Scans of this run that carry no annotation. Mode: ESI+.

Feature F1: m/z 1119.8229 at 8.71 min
strong (>30%): 173.1528 231.1945
medium (5-30%): 115.1053 117.0922 175.1338 231.1520 233.1750 251.1892 287.8665 340.9987 347.2363 347.2803 349.2530 405.3525 406.3390 463.3755 779.1278 811.7552

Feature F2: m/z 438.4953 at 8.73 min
strong (>30%): 438.5010
medium (5-30%): 107.9676 139.0737 296.1242 298.9731 409.0084
weak (<5%): 228.1197 256.2974 271.3174 297.2005 358.9940 412.5071 436.3877

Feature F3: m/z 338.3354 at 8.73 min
strong (>30%): 338.3404
medium (5-30%): 82.9435 121.0950 139.1454 141.1634 181.1588 209.2183 221.2235 238.2033 240.2314 303.8025 308.8882 319.2964 321.3121

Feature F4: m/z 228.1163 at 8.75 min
strong (>30%): 228.1188
medium (5-30%): 186.9816 200.9688 211.1553
weak (<5%): 105.0268

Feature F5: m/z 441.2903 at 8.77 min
strong (>30%): 438.5066 439.5037
medium (5-30%): 115.0746 121.1000 188.0677 229.2656 271.1602 273.0708 333.8369 382.1893 384.1262
weak (<5%): 283.8313 371.7965 439.3341

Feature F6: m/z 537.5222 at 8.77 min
strong (>30%): 281.2880 282.2771 299.3008
medium (5-30%): 101.0710 172.8578 228.1190 229.1219 264.2594 279.2642 295.0086 302.1917 363.7845 395.2540 397.2623 453.7787 489.8059 495.9397 535.8257

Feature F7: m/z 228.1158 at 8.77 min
strong (>30%): 129.9717 191.1739 200.9825
medium (5-30%): 201.9716

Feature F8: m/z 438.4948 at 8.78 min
strong (>30%): 438.5013
medium (5-30%): 214.2553
weak (<5%): 190.8962 217.0775 231.2147 328.2690 422.3810

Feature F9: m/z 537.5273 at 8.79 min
strong (>30%): 281.2908 282.2776 283.2797
medium (5-30%): 134.0874 225.0509 228.1144 244.7908 284.2807 289.7936 289.8989 299.3002 300.3034 363.7860 453.7830 472.7928 489.7977 495.0858 512.8701

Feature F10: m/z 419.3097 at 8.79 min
strong (>30%): 127.1478 129.1522 149.0182
medium (5-30%): 150.0213 150.0476 217.0803 261.9206 275.1688 276.1646 293.1694 331.2571 345.1378 345.8562 360.2458 361.7981

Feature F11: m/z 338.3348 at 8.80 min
strong (>30%): 338.3377
medium (5-30%): 109.1164 111.1139 121.0980 125.1367 178.0859 198.1174 198.2110 198.8575 237.2155 254.8634 277.0691 281.2455 297.3354 303.3513 321.3075 336.3165
weak (<5%): 97.0974

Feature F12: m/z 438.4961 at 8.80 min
strong (>30%): 438.5009
medium (5-30%): 161.1129 270.3182 281.8503 377.1750 396.2312 397.0213 405.1094 407.4117
weak (<5%): 184.1578 228.2622 237.0748 334.9653 339.1823 372.7354 402.8252 408.7233 419.3305

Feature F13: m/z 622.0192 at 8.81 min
strong (>30%): 168.0671 208.9520 214.9897 228.1294 273.2590 288.2443 288.8281 349.9587 368.2959 381.3097 407.3223 539.9760 564.7474 567.9085 595.3946 620.4059
medium (5-30%): 281.9269 540.0111

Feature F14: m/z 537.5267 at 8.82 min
strong (>30%): 282.2764 537.5331
medium (5-30%): 281.2928 283.2789 299.3028 300.3061
weak (<5%): 118.0911 254.2419 318.7930 453.7738 471.8003 489.8082 519.5178 535.3527

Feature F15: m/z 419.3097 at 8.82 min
strong (>30%): 127.1449 149.0218 275.1632
medium (5-30%): 85.0951 128.1490 128.1722 190.8945 220.0699 234.9807 277.1774 296.1828 333.7913 362.3346 377.3077 381.7058 419.3055
weak (<5%): 135.9654

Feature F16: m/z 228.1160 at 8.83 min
strong (>30%): 228.1190
medium (5-30%): 137.9714 182.9562 193.1544

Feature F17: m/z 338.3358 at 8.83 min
strong (>30%): 97.0641 109.0989 113.1285 139.1147 167.1650 171.1561 184.1649 191.0089 195.0640 223.2098 241.0447 269.2903 282.2610 321.3176 322.3225
medium (5-30%): 240.2289 273.1704 324.3474

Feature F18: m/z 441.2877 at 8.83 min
strong (>30%): 438.5036 439.5052
medium (5-30%): 111.1145 203.1657 206.1298 250.9872 269.8018 271.3140 383.0052 398.1404 421.3435 439.2644 439.3157

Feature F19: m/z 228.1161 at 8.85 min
strong (>30%): 228.1195
medium (5-30%): 170.9364 181.9725 182.9656 185.9588 211.0858
weak (<5%): 223.9870

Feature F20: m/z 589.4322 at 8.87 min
strong (>30%): 115.1089 117.0889 173.1519 175.1312 233.1714
medium (5-30%): 87.0392 115.0737 116.1118 118.0914 174.1566 231.1941 234.1784 291.2102 292.2286 349.2615 407.2946 465.3367 587.5419

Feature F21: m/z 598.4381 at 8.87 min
strong (>30%): 115.1098 173.1533 231.1929
medium (5-30%): 81.0279 101.0957 117.0895 175.1307 185.1316 214.1543 233.1700 243.1737 290.2394 311.2195 347.2742 369.2557 371.2312 429.2834 445.3102

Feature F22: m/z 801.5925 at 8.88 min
strong (>30%): 261.2182 319.2606 611.9245
medium (5-30%): 117.0897 173.1148 177.1215 251.1599 262.2228 309.1969 377.2957 408.3032 435.3537 485.3533 535.3391 560.4978 679.4306 798.5601 799.6548

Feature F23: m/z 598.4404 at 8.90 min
strong (>30%): 115.1090 117.0894 173.1519 175.1317 214.1499
medium (5-30%): 81.0297 174.1568 185.1331 231.1900 233.1813 243.1733 272.1967 289.2337 301.2158 347.2722 369.2592 429.2840 487.3136

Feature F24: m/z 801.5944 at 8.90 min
strong (>30%): 177.1238 233.1593 251.1770 261.2195 262.2247 301.2493 319.2645 377.3036 772.6024 799.5441
medium (5-30%): 117.0909 175.1136 309.2024 390.2548 441.2810 481.2561 484.3903 551.4283

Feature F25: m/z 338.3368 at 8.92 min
strong (>30%): 338.3362
medium (5-30%): 103.0747 122.1005 125.0853 167.1448 179.1402 212.1996 235.1729 241.2319 268.2953 270.0425 296.3210 322.3161
weak (<5%): 297.3082

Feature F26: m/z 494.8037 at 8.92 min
strong (>30%): 97.1007 98.9826 114.0864 140.0676 254.9981 268.2744 316.7975 318.7881 319.8070 336.8000 366.1765 402.9550 427.7846 453.7878 473.4299 475.3969 478.3083 489.7971

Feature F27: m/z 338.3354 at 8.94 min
strong (>30%): 338.3384
medium (5-30%): 93.0662 97.0942 107.9660 121.0988 125.0972 139.1061 142.1240 190.9999 226.2129 268.2565 303.3038 304.3084 334.0965 336.1210

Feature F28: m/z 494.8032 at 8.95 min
strong (>30%): 98.9801 185.9820 195.0540 203.9017 215.8107 246.8003 270.3117 282.8270 334.0507 336.8180 365.1674 379.9726 381.8002 469.7984 489.8151 489.8648 490.8015 492.3850

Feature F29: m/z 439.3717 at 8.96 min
strong (>30%): 439.3781
medium (5-30%): 109.0997 214.2588 242.2821 256.3035
weak (<5%): 95.0846 159.1335 184.1721 193.0355 270.3207 375.0456 403.9166 436.9785 437.2339 437.3706

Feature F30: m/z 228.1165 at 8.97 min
strong (>30%): 228.1193
medium (5-30%): 146.0836 182.9724 184.1209 211.1259

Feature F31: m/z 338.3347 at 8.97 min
strong (>30%): 133.0306 167.0401 169.0383 178.0971 240.2459 270.8977 301.1275 322.2371
medium (5-30%): 308.8896

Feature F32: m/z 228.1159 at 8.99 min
strong (>30%): 228.1173
medium (5-30%): 109.0733 141.1266 141.9291 182.9641

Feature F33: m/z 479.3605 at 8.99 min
strong (>30%): 98.9804 123.1107 241.0587 265.1015 267.2642 292.1446 345.3010 361.8772 364.1088 435.3575 461.3699 463.8125 477.2898 477.3940
medium (5-30%): 155.1267 225.1883 228.1163

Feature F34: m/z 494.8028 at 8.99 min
strong (>30%): 129.1213 137.0057 203.8268 228.1134 246.8092 262.8535 273.7994 274.7946 316.7986 318.7883 318.8268 364.7901 415.8003 452.7880 452.9691 453.7825 469.8027 489.8093

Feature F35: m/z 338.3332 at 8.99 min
strong (>30%): 181.1955 191.1778 232.0326 261.2221 302.8061 303.3089 321.3202

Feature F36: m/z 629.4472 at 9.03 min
strong (>30%): 115.1092 117.0900 173.1538
medium (5-30%): 101.0988 159.1347 174.1499 175.1297 214.1559 231.1939 233.1730 243.1767 289.2334 371.2401 387.2673 427.3029 429.2751 559.3773 619.4290

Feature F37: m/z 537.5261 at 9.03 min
strong (>30%): 282.2785 471.7958 489.8037 537.5298
medium (5-30%): 174.8801 217.7923 228.1181 273.7810 281.2925 283.2740 299.3028 307.1839 318.7973 363.7938 408.7857 453.7745 479.3919 491.8112

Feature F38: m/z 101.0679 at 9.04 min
strong (>30%): 101.0687
medium (5-30%): 101.3205 101.3324

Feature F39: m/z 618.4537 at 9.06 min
strong (>30%): 115.1098 117.0889 173.1513 175.1319
medium (5-30%): 115.0709 159.1392 174.1565 176.1347 203.1585 231.1975 233.1725 234.1784 235.1715 251.1811 289.2327 291.2150 349.2581 407.2992

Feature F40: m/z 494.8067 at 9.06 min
strong (>30%): 160.0439 229.8025 245.8055 270.3136 273.7864 298.3447 318.7899 338.7907 348.8172 379.7860 381.8036 453.7836 465.7777 469.7955 471.7903 475.3787 489.8133 493.3052

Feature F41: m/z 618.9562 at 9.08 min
strong (>30%): 115.1095 117.0892 173.1511 175.1309 233.1724
medium (5-30%): 99.0764 101.0936 115.0727 174.1549 176.1297 231.1590 231.1938 291.2134 349.2228 349.2609 407.2988 465.3440 466.3403

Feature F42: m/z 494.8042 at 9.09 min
strong (>30%): 190.0216 223.1211 233.1712 262.8507 273.7978 274.8061 284.8160 289.7889 291.8004 298.3569 318.7997 351.2686 363.7871 379.2545 431.2560 465.7591 471.8051 475.3785

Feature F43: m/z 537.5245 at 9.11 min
strong (>30%): 281.2940 282.2774 283.2785 318.7874 363.7843 408.7835 471.7962 489.8031 489.8300 537.5320
medium (5-30%): 273.7958 290.7947 299.3116 319.7979 336.8002 364.7873 379.8215 453.7977

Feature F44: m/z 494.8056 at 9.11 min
strong (>30%): 80.9471 96.9205 149.0690 174.8732 228.1229 228.8220 269.2976 271.8020 318.7959 328.1788 331.8173 355.2921 363.8000 370.6785 453.7787 477.4520 489.8129 492.4489

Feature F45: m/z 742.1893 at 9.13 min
strong (>30%): 222.0851 281.0476 282.0457 283.0469 299.0552 300.0641 347.3379 355.0691 360.0254 429.0798 430.0886 433.3065 503.1131 577.4001 577.4337 611.6564 740.1435
medium (5-30%): 738.7785

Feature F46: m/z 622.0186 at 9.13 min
strong (>30%): 115.1106 116.1149 117.0930 145.1264 160.1462 173.1513 174.1538 175.1330 190.9072 198.9046 224.1027 228.1244 233.1794 353.9539 393.9654 540.0389 597.3605 618.4446

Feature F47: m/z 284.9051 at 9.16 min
strong (>30%): 215.8866 228.1178 258.8897 267.2700
medium (5-30%): 126.9644 193.1965 220.8631 230.8688 231.9003 233.9117 243.8798 245.8837 261.8894 261.9622 262.8926 265.0361 283.2755

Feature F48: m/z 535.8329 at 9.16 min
strong (>30%): 209.0333 264.1506 273.7929 274.7998 282.2757 299.3004 318.7905 336.8055 361.7992 363.7959 381.8026 408.7835 409.7141 453.7893 464.7940 471.7940 487.8141 489.8054

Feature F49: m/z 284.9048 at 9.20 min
strong (>30%): 215.8858 228.1175 243.8867 261.8960
medium (5-30%): 98.9587 99.0775 176.8506 182.1944 217.8981 222.8741 230.8668 232.8719 239.1409 244.8745 251.9031 261.1505 261.8653 262.8864

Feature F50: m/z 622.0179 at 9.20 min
strong (>30%): 175.1336 622.0268
medium (5-30%): 140.0702 173.1518 183.1726 223.9680 267.0202 285.2404 291.2216 294.2252 303.2270 349.9652 352.9507 435.1526 475.9863 558.0676 619.5240 620.4906

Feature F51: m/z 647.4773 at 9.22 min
strong (>30%): 115.1097 117.0886 173.1526 174.1514 175.1312 233.1719
medium (5-30%): 115.0728 176.1371 228.1174 231.1947 291.2128 349.2567 407.3003 425.3128 465.3595 466.3460 645.4674 647.4782

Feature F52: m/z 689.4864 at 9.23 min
strong (>30%): 689.4896
medium (5-30%): 173.1503 182.8664 184.0995 185.1821 203.1609 213.0659 231.1925 301.2614 329.1829 356.8340 444.7018 487.7942 519.3921 523.3295 613.1967 673.4622 687.4755

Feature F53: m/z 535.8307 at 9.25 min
strong (>30%): 98.9837 274.7909 281.2867 282.2752 299.3012 318.7899 363.7880 381.8108 408.7864 426.7951 471.7935 489.8027 512.8177
medium (5-30%): 172.8599 245.7975 283.2764 473.7848 490.8121

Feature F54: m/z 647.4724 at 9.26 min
strong (>30%): 115.1098 117.0901 173.1515 175.1306 233.1720 645.4654
medium (5-30%): 101.1030 115.0746 118.0931 203.1601 231.1896 234.1768 291.2144 349.2556 350.2557 407.3061 465.3388 647.4750

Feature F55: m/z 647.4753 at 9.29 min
strong (>30%): 115.1088 117.0886 173.1511 175.1302 233.1723
medium (5-30%): 99.0768 118.0954 166.1263 174.1384 177.1470 231.2000 289.2307 291.2083 298.7379 309.2217 349.2661 367.2739 645.4711

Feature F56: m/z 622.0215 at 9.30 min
strong (>30%): 622.0241
medium (5-30%): 226.0969 228.1231 251.9071 255.2721 268.9469 283.1409 386.1895 415.0848 423.8090 431.2513 446.2789 475.7990 538.0067 561.1337 563.1116 620.3966 620.4533

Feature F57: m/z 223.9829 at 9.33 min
strong (>30%): 182.9587 200.9725
medium (5-30%): 95.9656 96.9333 153.9569 205.9422 207.0822 208.0341
weak (<5%): 201.1818

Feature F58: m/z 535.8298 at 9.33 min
strong (>30%): 282.2808 318.7915 363.7867 408.7878 489.8027 512.8217
medium (5-30%): 244.7912 274.7976 280.8683 283.2812 299.3009 319.7904 336.7964 381.7997 409.1350 453.7872 471.8001 487.8078

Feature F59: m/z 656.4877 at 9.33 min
strong (>30%): 81.0304 115.1113 173.1493 186.1205 214.1562 243.1743 249.2034 301.2176 487.3188
medium (5-30%): 117.1501 118.0950 189.1407 191.1610 203.1592 270.7179 306.0826 309.2814 377.0804

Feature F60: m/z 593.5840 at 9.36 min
strong (>30%): 310.3091 311.3116 327.3394 593.5909
medium (5-30%): 147.0561 162.1261 190.0933 239.0910 309.3232 312.3091 328.3382 337.1424 360.0023 463.3106 512.0773 552.0807 590.7242 591.4331

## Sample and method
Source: Homo sapiens
MS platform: maXis
Preparation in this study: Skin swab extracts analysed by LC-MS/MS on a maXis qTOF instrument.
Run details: material: skin swab extract
Project: skin swabs
